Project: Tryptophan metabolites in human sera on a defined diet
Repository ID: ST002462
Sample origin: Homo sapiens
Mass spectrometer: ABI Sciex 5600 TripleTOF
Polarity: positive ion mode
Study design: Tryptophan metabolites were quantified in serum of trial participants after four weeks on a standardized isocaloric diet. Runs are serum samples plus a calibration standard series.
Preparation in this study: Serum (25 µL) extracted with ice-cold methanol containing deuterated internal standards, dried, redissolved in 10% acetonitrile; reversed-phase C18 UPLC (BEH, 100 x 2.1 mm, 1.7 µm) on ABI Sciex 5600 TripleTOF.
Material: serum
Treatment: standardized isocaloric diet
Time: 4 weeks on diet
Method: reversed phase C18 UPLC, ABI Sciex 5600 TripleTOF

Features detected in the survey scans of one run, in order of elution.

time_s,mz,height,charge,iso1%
306,191.954,1.3e2,-,-
306,184.904,1.2e2,-,-
306,115.952,1.1e2,-,-
306,239.261,1.0e2,-,-
306,85.035,7.8e1,-,-
306,84.951,4.7e1,-,-
308,166.102,4.7e2,-,-
308,79.005,6.0e1,-,-
311,194.095,3.6e2,-,-
311,167.103,2.9e2,-,-
311,156.118,1.8e2,-,-
311,177.071,1.7e2,-,-
313,125.977,9.5e1,-,-
313,53.847,7.3e1,-,-
313,56.015,4.3e1,-,-
315,129.066,6.6e2,-,-
315,225.137,6.1e2,-,-
315,265.137,4.9e2,-,-
315,335.165,4.6e2,-,-
315,101.068,4.4e2,-,-
315,114.981,4.1e2,-,-
315,137.109,3.3e2,-,-
315,99.976,3.0e2,-,-
315,211.120,2.9e2,-,-
315,230.127,2.8e2,-,-
315,119.097,2.8e2,-,-
315,235.195,2.7e2,-,-
315,109.110,2.6e2,-,-
315,203.074,2.5e2,-,-
315,216.148,2.4e2,-,-
315,193.143,2.4e2,-,-
315,167.086,2.3e2,-,-
315,212.152,2.3e2,-,-
315,128.982,2.2e2,-,-
315,261.158,2.0e2,-,-
315,138.067,2.0e2,-,-
315,198.133,2.0e2,-,-
315,207.126,1.9e2,-,-
315,98.992,1.8e2,-,-
315,90.954,1.8e2,-,-
315,133.940,1.8e2,-,-
315,172.994,1.7e2,-,-
315,219.127,1.6e2,-,-
315,234.005,1.6e2,-,-
315,161.112,1.5e2,-,-
315,102.100,1.5e2,-,-
315,143.047,1.5e2,-,-
315,147.094,1.4e2,-,-
315,102.021,1.3e2,-,-
315,279.189,1.3e2,-,-
315,182.980,1.3e2,-,-
315,100.119,1.2e2,-,-
315,175.131,9.5e1,-,-
315,270.310,9.0e1,-,-
315,225.983,8.9e1,-,-
315,111.975,8.1e1,-,-
315,218.890,7.5e1,-,-
315,158.171,6.4e1,-,-
318,128.962,3.9e2,-,-
318,241.132,3.6e2,-,-
318,137.073,2.2e2,-,-
318,165.107,1.8e2,-,-
318,59.052,9.7e1,-,-
318,163.091,8.3e1,-,-
318,64.002,7.7e1,-,-
318,74.065,7.6e1,-,-
320,181.106,1.9e2,-,-
320,118.949,1.3e2,-,-
320,255.161,1.2e2,-,-
320,234.119,1.1e2,-,-
320,140.001,8.4e1,-,-
320,271.293,8.1e1,-,-
320,133.040,6.5e1,-,-
320,157.145,6.2e1,-,-
322,243.150,5.1e2,1,28
322,267.210,2.6e2,-,-
322,81.076,1.9e2,-,-
322,84.003,1.3e2,-,-
322,194.101,1.2e2,-,-
322,82.020,5.9e1,-,-
322,200.093,4.8e1,-,-
324,283.147,6.2e2,-,-
324,213.134,6.0e2,-,-
324,142.100,6.0e2,-,-
324,182.097,5.7e2,-,-
324,95.092,5.4e2,-,-
324,127.050,4.7e2,-,-
324,132.114,4.1e2,-,-
324,372.139,3.4e2,-,-
324,126.976,3.2e2,-,-
324,105.079,3.0e2,-,-
324,312.273,2.6e2,-,-
324,86.102,2.5e2,-,-
324,99.051,1.9e2,-,-
324,185.138,1.3e2,-,-
324,268.135,1.2e2,-,-
324,186.132,1.2e2,-,-
324,314.079,1.2e2,-,-
324,93.077,1.2e2,-,-
324,132.015,7.9e1,-,-
